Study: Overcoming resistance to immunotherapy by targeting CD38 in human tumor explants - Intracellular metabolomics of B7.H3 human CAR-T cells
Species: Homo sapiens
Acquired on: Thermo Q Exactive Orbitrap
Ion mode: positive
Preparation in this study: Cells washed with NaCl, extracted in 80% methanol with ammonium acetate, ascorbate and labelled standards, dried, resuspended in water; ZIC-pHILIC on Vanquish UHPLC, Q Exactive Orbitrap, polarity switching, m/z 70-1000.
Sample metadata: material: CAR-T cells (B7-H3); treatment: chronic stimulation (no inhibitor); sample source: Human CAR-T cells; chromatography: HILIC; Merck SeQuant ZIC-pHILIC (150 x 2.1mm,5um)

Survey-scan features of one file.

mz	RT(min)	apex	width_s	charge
222.099	1.36	2.5e5	4	-
137.071	1.36	2.4e5	6	-
247.130	1.36	2.4e5	8	-
222.135	1.36	2.4e5	8	-
162.103	1.36	2.3e5	12	-
221.103	1.36	2.3e5	5	-
233.115	1.36	2.3e5	8	-
181.072	1.36	2.3e5	7	-
245.115	1.36	2.2e5	5	-
180.077	1.36	2.2e5	6	-
207.088	1.36	2.2e5	5	-
259.130	1.36	2.1e5	8	-
127.062	1.36	2.1e5	6	-
152.093	1.36	2.0e5	6	-
194.093	1.36	2.0e5	6	-
204.088	1.36	2.0e5	6	-
246.135	1.36	2.0e5	5	-
126.066	1.38	1.4e6	21	-
138.066	1.38	9.3e5	21	-
167.093	1.38	8.1e5	6	-
170.093	1.38	7.7e5	5	-
156.077	1.38	7.6e5	5	-
168.077	1.38	6.1e5	6	-
145.097	1.38	5.5e5	6	-
141.077	1.38	5.4e5	5	-
142.061	1.38	5.3e5	5	-
197.104	1.38	4.7e5	4	-
131.082	1.38	4.5e5	5	-
183.088	1.38	4.1e5	5	-
142.098	1.38	3.8e5	6	-
144.077	1.38	3.8e5	5	-
185.104	1.38	3.0e5	6	-
158.093	1.38	2.9e5	5	-
154.061	1.38	2.7e5	8	-
108.056	1.38	2.6e5	19	-
183.124	1.38	2.5e5	5	-
210.099	1.38	2.4e5	11	-
224.114	1.38	2.4e5	11	-
85.076	1.40	1.3e6	5	-
103.087	1.40	5.0e5	5	-
85.076	1.54	1.3e6	6	-
103.087	1.54	7.2e5	11	-
111.092	1.58	9.8e5	5	-
126.103	1.58	9.4e5	7	-
125.090	1.58	4.9e5	13	-
153.114	1.58	4.3e5	6	-
172.072	1.58	2.5e5	8	-
128.118	1.58	2.4e5	8	-
904.591	1.60	1.1e6	12	1
702.213	1.60	9.6e5	10	1
748.527	1.60	8.4e5	14	1
776.232	1.60	7.7e5	10	3
654.332	1.60	6.9e5	9	1
627.535	1.60	5.7e5	9	1
906.605	1.60	5.3e5	12	1
777.233	1.60	5.0e5	12	3
638.337	1.60	3.4e5	8	1
902.576	1.60	2.6e5	13	-
814.560	1.60	2.6e5	12	-
629.551	1.60	2.5e5	12	-
926.271	1.60	2.2e5	8	-
750.543	1.62	1.8e6	14	1
371.101	1.62	1.3e6	13	1
768.552	1.62	1.1e6	16	1
752.558	1.62	1.1e6	17	-
806.570	1.62	1.0e6	14	1
837.619	1.62	5.9e5	15	1
850.251	1.62	4.6e5	12	1
778.232	1.62	4.4e5	8	3
792.553	1.62	4.0e5	15	-
790.572	1.62	3.9e5	15	-
716.558	1.62	3.9e5	14	-
822.636	1.62	3.6e5	13	-
719.578	1.62	3.6e5	17	-
663.456	1.62	3.5e5	13	1
800.615	1.62	2.9e5	19	-
796.582	1.62	2.7e5	13	1
754.570	1.62	2.4e5	19	-
836.546	1.62	2.4e5	12	-
677.454	1.62	2.2e5	14	-
482.406	1.62	2.2e5	15	-
822.599	1.62	2.1e5	8	-
887.564	1.62	2.0e5	13	-
834.601	1.64	1.4e6	14	1
554.176	1.64	1.1e6	9	1
678.479	1.64	9.7e5	13	1
832.586	1.64	8.9e5	13	1
766.533	1.64	8.6e5	14	-
722.506	1.64	8.6e5	13	1
814.631	1.64	7.7e5	15	1
818.606	1.64	6.7e5	14	1
772.620	1.64	6.2e5	15	1
463.131	1.64	6.0e5	14	1
770.603	1.64	5.3e5	15	1
772.584	1.64	5.2e5	15	-
774.544	1.64	4.2e5	14	1
480.158	1.64	4.2e5	10	-
445.120	1.64	4.1e5	8	-
232.119	1.64	3.9e5	7	-
838.560	1.64	3.7e5	13	-
810.557	1.64	3.4e5	12	1
706.538	1.64	2.9e5	19	-
780.589	1.64	2.8e5	15	-
816.587	1.64	2.6e5	10	-
779.577	1.64	2.6e5	15	-
526.432	1.64	2.4e5	14	-
798.634	1.64	2.3e5	15	-
854.583	1.64	2.3e5	14	-
610.184	1.64	2.3e5	14	-
880.590	1.64	2.2e5	14	-
724.528	1.66	1.4e6	15	1
389.112	1.66	1.3e6	13	1
746.569	1.66	7.9e5	16	1
744.590	1.66	7.9e5	15	1
780.552	1.66	4.9e5	10	1
744.554	1.66	4.7e5	15	1
794.567	1.66	3.8e5	14	1
450.379	1.66	3.6e5	13	-
355.070	1.66	2.7e5	12	-
764.558	1.66	2.3e5	14	-
925.271	1.66	2.2e5	12	-
381.298	1.66	2.2e5	7	-
784.584	1.67	1.9e6	14	1
223.064	1.67	1.5e6	14	-
768.589	1.67	1.4e6	14	1
297.082	1.67	1.3e6	14	-
792.589	1.67	1.3e6	14	1
766.573	1.67	1.3e6	14	1
836.615	1.67	1.2e6	15	-
634.453	1.67	1.1e6	13	1
590.427	1.67	9.7e5	13	1
820.621	1.67	7.1e5	15	1
714.605	1.67	7.1e5	10	1
774.599	1.67	5.7e5	16	1
502.374	1.67	5.3e5	12	-
190.072	1.67	4.9e5	10	-
313.274	1.67	4.8e5	14	-
753.562	1.67	4.8e5	16	-
538.520	1.67	3.6e5	13	-
298.082	1.67	3.2e5	8	-
84.509	1.67	2.6e5	13	-
460.294	1.67	2.4e5	13	-
811.666	1.67	2.4e5	17	-
793.555	1.67	2.3e5	12	-
791.576	1.67	2.3e5	12	-
504.321	1.67	2.3e5	9	-
860.616	1.67	2.3e5	14	1
862.630	1.67	2.2e5	13	-
149.045	1.67	2.2e5	16	-
87.400	1.67	2.2e5	14	-
738.543	1.67	2.1e5	14	-
798.599	1.67	2.1e5	13	-
924.270	1.67	2.1e5	14	-
415.342	1.67	2.0e5	8	-
704.579	1.69	1.7e6	16	1
746.605	1.69	1.4e6	16	1
422.348	1.69	9.8e5	13	1
701.559	1.69	8.7e5	14	1
387.310	1.69	8.4e5	13	-
546.401	1.69	8.1e5	13	1
686.574	1.69	6.6e5	10	1
767.537	1.69	4.6e5	14	-
452.284	1.69	4.3e5	14	-
814.687	1.69	4.1e5	14	-
353.267	1.69	3.1e5	15	-
512.416	1.69	3.1e5	17	-
773.587	1.69	2.9e5	14	-
424.364	1.69	2.9e5	19	-
611.158	1.69	2.8e5	13	-
480.315	1.69	2.5e5	10	-
443.277	1.69	2.4e5	15	-
756.552	1.69	2.3e5	14	-
576.411	1.69	2.3e5	7	-
248.059	1.69	2.2e5	14	-
544.366	1.69	2.2e5	13	-
224.063	1.69	2.2e5	10	-
406.139	1.69	2.2e5	10	-
742.635	1.69	2.0e5	6	-
481.158	1.69	2.0e5	8	-
355.284	1.71	5.0e5	15	-
797.624	1.71	4.1e5	15	-
390.321	1.71	3.5e5	16	-
184.073	1.71	2.8e5	14	-
675.543	1.71	2.7e5	12	-
331.284	1.71	2.5e5	14	-
532.385	1.71	2.3e5	7	-
718.574	1.73	7.7e5	15	-
295.118	1.73	6.4e5	17	-
770.501	1.73	4.8e5	10	-
421.233	1.73	4.2e5	16	-
468.390	1.73	3.6e5	17	-
458.347	1.73	3.2e5	12	-
455.335	1.73	2.5e5	10	-
380.337	1.73	2.4e5	12	-
438.379	1.73	2.4e5	34	-
243.685	1.73	2.3e5	13	-
471.320	1.73	2.2e5	7	-
335.220	1.73	2.1e5	17	-
392.255	1.73	2.1e5	10	-
689.558	1.73	2.1e5	7	-
460.270	1.75	2.0e6	15	1
441.208	1.75	1.6e6	15	1
362.290	1.75	1.6e6	13	1
343.154	1.75	8.4e5	14	1
453.168	1.75	8.1e5	16	1
518.276	1.75	7.7e5	17	1
457.239	1.75	6.8e5	16	-
502.280	1.75	4.3e5	15	-
322.201	1.75	3.8e5	17	-
404.301	1.75	3.7e5	13	-
149.053	1.75	3.7e5	9	-
474.269	1.75	3.5e5	13	-
405.321	1.75	3.4e5	13	-
505.412	1.75	2.8e5	15	-
295.226	1.75	2.6e5	16	-
105.070	1.75	2.6e5	14	-
373.295	1.75	2.6e5	9	-
585.317	1.75	2.6e5	9	-
293.190	1.75	2.4e5	9	-
369.183	1.75	2.4e5	15	-
530.288	1.75	2.3e5	14	-
341.232	1.75	2.3e5	10	-
446.253	1.75	2.2e5	14	-
503.378	1.75	2.2e5	12	-
220.170	1.75	2.1e5	13	-
135.080	1.77	2.0e6	16	1
345.264	1.77	1.1e6	14	1
369.352	1.77	1.0e6	21	1
367.246	1.77	1.0e6	15	1
305.174	1.77	8.3e5	13	-
535.216	1.77	8.1e5	15	-
813.684	1.77	7.2e5	20	-
397.201	1.77	6.8e5	16	1
427.304	1.77	6.5e5	17	-
331.002	1.77	6.4e5	13	-
275.113	1.77	5.9e5	13	-
107.086	1.77	5.4e5	16	-
404.219	1.77	5.0e5	13	-
149.066	1.77	4.8e5	12	-
440.212	1.77	3.9e5	16	-
98.984	1.77	3.4e5	16	-
488.301	1.77	2.9e5	16	-
322.078	1.77	2.8e5	16	-
304.175	1.77	2.5e5	9	-
418.244	1.77	2.0e5	8	-
296.258	1.77	2.0e5	13	-
140.011	1.77	2.0e5	8	-
327.008	1.79	1.6e6	14	1
243.183	1.79	7.9e5	16	-
343.188	1.79	5.7e5	10	-
299.222	1.79	3.6e5	14	-
369.263	1.79	3.6e5	13	-
299.149	1.79	2.5e5	15	-
133.065	1.79	2.3e5	17	-
241.143	1.79	2.2e5	10	-
321.242	1.79	2.1e5	7	-
77.039	1.79	2.1e5	14	-
294.243	1.79	2.1e5	16	-
457.304	1.79	2.0e5	15	-
299.062	1.79	2.0e5	15	-
105.034	1.81	1.7e6	21	1
299.162	1.81	7.2e5	17	-
519.186	1.81	5.1e5	17	-
415.241	1.81	4.4e5	19	-
398.241	1.81	3.9e5	16	-
329.269	1.81	3.3e5	17	-
271.227	1.81	2.9e5	10	-
313.237	1.81	2.3e5	17	-
432.269	1.81	2.2e5	9	-
155.093	1.83	1.8e6	7	-
151.098	1.83	1.8e6	5	-
85.076	1.83	1.8e6	5	-
115.087	1.83	1.8e6	6	-
113.071	1.83	1.7e6	5	-
86.097	1.83	1.7e6	36	-
128.082	1.83	1.6e6	8	-
156.077	1.83	1.6e6	6	-
136.087	1.83	1.5e6	5	-
126.103	1.83	1.5e6	7	-
167.093	1.83	1.4e6	5	-
99.055	1.83	1.4e6	5	-
114.066	1.83	1.3e6	6	-
179.093	1.83	1.3e6	5	-
181.109	1.83	1.3e6	7	-
169.109	1.83	1.2e6	6	-
152.082	1.83	1.2e6	5	-
473.265	1.83	1.2e6	16	-
127.087	1.83	1.2e6	5	-
139.098	1.83	1.1e6	8	-
193.109	1.83	1.1e6	5	-
142.098	1.83	1.1e6	6	-
168.113	1.83	1.1e6	7	-
111.092	1.83	1.1e6	5	-
360.181	1.83	1.0e6	15	1
153.077	1.83	9.5e5	7	-
138.103	1.83	9.3e5	7	-
129.066	1.83	7.3e5	7	-
487.281	1.83	7.2e5	12	-
147.040	1.83	6.8e5	12	-
123.067	1.83	6.1e5	8	-
448.329	1.83	5.3e5	14	-
139.087	1.83	4.7e5	8	-
353.079	1.83	3.0e5	16	-
376.176	1.83	2.8e5	12	-
307.188	1.83	2.6e5	20	-
285.206	1.83	2.6e5	10	-
277.128	1.83	2.4e5	6	-
135.067	1.83	2.2e5	10	-
235.165	1.85	6.2e5	13	-
171.138	1.85	4.9e5	14	-
280.137	1.85	4.6e5	21	-
119.083	1.85	3.7e5	16	-
267.196	1.85	2.8e5	19	-
320.170	1.85	2.8e5	10	-
297.242	1.85	2.7e5	14	-
293.197	1.85	2.7e5	7	-
277.200	1.85	2.6e5	12	-
384.296	1.85	2.4e5	10	-
233.175	1.85	2.3e5	8	-
251.000	1.85	2.1e5	9	-
316.212	1.87	1.5e6	13	1
225.149	1.87	4.2e5	10	-
396.202	1.87	3.3e5	13	-
279.180	1.87	2.8e5	8	-
496.341	1.87	2.6e5	19	-
181.123	1.87	2.0e5	12	-
239.128	1.89	1.2e6	10	-
345.275	1.89	8.9e5	13	1
276.196	1.89	8.1e5	13	-
191.164	1.89	4.4e5	10	-
290.171	1.89	4.3e5	12	-
235.154	1.89	4.2e5	8	-
149.055	1.89	2.7e5	12	-
269.211	1.89	2.7e5	13	-
244.227	1.89	2.5e5	15	-
522.356	1.89	2.0e5	10	-
249.185	1.89	2.0e5	14	-
240.121	1.91	7.3e5	13	-
309.227	1.91	6.0e5	9	-
224.056	1.91	5.8e5	12	-
269.138	1.91	4.3e5	15	-
364.150	1.91	4.0e5	10	-
101.060	1.91	3.9e5	12	-
367.132	1.91	3.6e5	8	-
211.169	1.91	3.2e5	15	-
317.244	1.91	2.9e5	9	-
608.386	1.91	2.6e5	10	-
179.126	1.91	2.5e5	59	-
267.171	1.91	2.5e5	16	-
254.175	1.91	2.5e5	23	-
159.081	1.91	2.5e5	8	-
169.122	1.91	2.4e5	17	-
288.290	1.91	2.2e5	13	-
137.096	1.91	2.1e5	21	-
192.139	1.93	2.0e6	10	-
390.072	1.93	1.8e6	8	1
113.060	1.93	8.8e5	9	-
274.084	1.93	4.9e5	9	-
207.159	1.93	4.4e5	7	-
261.110	1.93	3.9e5	10	-
221.139	1.93	3.4e5	8	-
238.180	1.93	3.1e5	17	-
188.128	1.93	2.8e5	13	-
193.159	1.93	2.7e5	21	-
175.148	1.93	2.2e5	12	-
239.055	1.93	2.2e5	6	-
272.186	1.93	2.2e5	6	-
195.138	1.93	2.0e5	17	-
296.132	1.94	9.8e5	12	1
257.057	1.94	5.9e5	9	-
403.125	1.94	5.1e5	22	-
219.123	1.94	3.2e5	10	-
255.159	1.94	3.2e5	10	-
238.093	1.94	2.9e5	10	-
236.149	1.94	2.6e5	8	-
271.082	1.94	2.4e5	7	-
243.048	1.94	2.3e5	5	-
425.107	1.94	2.1e5	7	-
85.076	1.96	1.7e6	5	-
249.160	1.96	1.3e6	10	1
163.133	1.96	9.3e5	9	-
103.087	1.96	7.4e5	5	-
315.145	1.96	6.5e5	23	-
387.130	1.96	5.0e5	10	-
200.165	1.96	5.0e5	17	-
290.269	1.96	3.2e5	26	-
153.091	1.96	2.6e5	12	-
228.124	1.96	2.4e5	13	-
223.181	1.96	2.2e5	10	-
301.129	1.96	2.1e5	9	-
239.175	1.98	1.0e6	16	1
220.133	1.98	7.3e5	10	-
520.334	1.98	7.2e5	12	1
256.127	1.98	4.9e5	8	-
564.360	1.98	4.1e5	12	-
273.167	1.98	3.8e5	10	-
253.144	1.98	3.2e5	14	-
250.178	1.98	3.1e5	19	-
324.166	1.98	2.6e5	6	-
327.145	1.98	2.4e5	5	-
